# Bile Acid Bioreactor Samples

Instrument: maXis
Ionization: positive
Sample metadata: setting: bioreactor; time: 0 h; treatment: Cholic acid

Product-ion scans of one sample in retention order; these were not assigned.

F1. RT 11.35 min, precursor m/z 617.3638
147.0455 = 15
219.1715 = 49
579.0032 = 16
615.4493 = 33
615.5783 = 100

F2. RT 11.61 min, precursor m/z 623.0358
289.9457 = 15
351.9653 = 17
393.9723 = 23
415.9803 = 14
455.9870 = 22
475.9956 = 30
477.9874 = 39
540.0060 = 76
558.0162 = 27
623.0342 = 100

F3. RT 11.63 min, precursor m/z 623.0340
331.9582 = 13
393.9708 = 20
395.9702 = 13
415.9734 = 15
455.9896 = 21
475.9913 = 11
477.9874 = 28
540.0023 = 83
558.0093 = 22
623.0396 = 100

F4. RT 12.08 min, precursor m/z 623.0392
158.9604 = 32
226.9525 = 100
455.9845 = 59
475.9973 = 37
477.9895 = 62
540.0123 = 64

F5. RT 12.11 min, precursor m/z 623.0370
215.0247 = 41
218.9286 = 39
226.9486 = 71
331.9485 = 37
353.9533 = 38
413.9818 = 36
477.9876 = 38
540.0039 = 100
558.0294 = 53
623.0328 = 91

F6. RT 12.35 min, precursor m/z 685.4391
163.0594 = 4
176.0608 = 4
226.9561 = 8
685.4347 = 100

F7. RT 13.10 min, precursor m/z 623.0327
226.9537 = 28
331.9547 = 22
393.9763 = 31
413.9747 = 22
455.9823 = 32
475.9913 = 22
477.9919 = 38
540.0041 = 68
558.0219 = 24
623.0292 = 100

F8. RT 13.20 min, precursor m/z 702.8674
90.9757 = 2
158.9639 = 25
159.9642 = 2
226.9512 = 100
227.9487 = 3
294.9425 = 5
362.9311 = 11
363.9334 = 2
430.9216 = 6
498.9106 = 2

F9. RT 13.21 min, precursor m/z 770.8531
158.9662 = 13
226.9511 = 100
227.9560 = 3
228.9557 = 2
294.9422 = 8
362.9268 = 24
430.9138 = 24
495.8692 = 2
498.9091 = 4
634.9075 = 2

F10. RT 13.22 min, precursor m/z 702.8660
91.9797 = 2
158.9639 = 20
225.2243 = 2
226.9510 = 100
227.9564 = 5
228.9558 = 4
294.9358 = 4
362.9291 = 13
430.9117 = 5
498.9062 = 2

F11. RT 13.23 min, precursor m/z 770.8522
158.9669 = 6
226.9509 = 100
227.9568 = 6
228.9528 = 4
294.9382 = 5
362.9265 = 41
430.9122 = 11
498.8857 = 3
498.9110 = 3
566.8869 = 3

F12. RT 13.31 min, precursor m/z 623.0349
393.9685 = 13
413.9818 = 18
415.9756 = 16
455.9884 = 17
475.9936 = 25
477.9887 = 40
540.0061 = 88
541.0089 = 9
558.0185 = 23
623.0302 = 100

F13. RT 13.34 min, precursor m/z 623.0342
393.9675 = 12
413.9828 = 16
415.9684 = 11
455.9876 = 28
475.9933 = 15
477.9913 = 38
540.0063 = 89
541.0079 = 13
558.0137 = 31
623.0323 = 100

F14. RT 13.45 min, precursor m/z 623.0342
331.9544 = 12
393.9694 = 22
413.9780 = 12
415.9720 = 18
455.9861 = 19
475.9924 = 21
477.9902 = 41
540.0050 = 94
558.0160 = 33
623.0305 = 100

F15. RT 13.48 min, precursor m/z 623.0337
393.9709 = 19
413.9781 = 12
415.9720 = 16
455.9866 = 19
475.9930 = 18
477.9905 = 40
540.0055 = 100
541.0096 = 12
558.0150 = 32
623.0319 = 98

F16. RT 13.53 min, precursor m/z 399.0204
115.9615 = 63
116.9703 = 15
131.9722 = 19
133.9706 = 100
149.9846 = 13
151.9812 = 22
348.9922 = 11
359.9860 = 9
373.9709 = 11
393.9844 = 9

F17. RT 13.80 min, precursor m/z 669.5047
488.7248 = 5
540.0079 = 10
574.3370 = 7
595.0344 = 6
602.0325 = 12
622.0287 = 100
623.0251 = 19
649.5037 = 10
657.9995 = 6

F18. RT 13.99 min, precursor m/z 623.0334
393.9697 = 18
413.9775 = 10
415.9724 = 12
455.9860 = 17
475.9946 = 18
477.9886 = 34
540.0058 = 96
541.0085 = 12
558.0147 = 30
623.0312 = 100

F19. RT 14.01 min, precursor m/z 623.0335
393.9733 = 17
413.9774 = 11
415.9742 = 14
455.9892 = 18
475.9961 = 18
477.9917 = 38
540.0075 = 100
541.0093 = 11
558.0165 = 24
623.0331 = 95
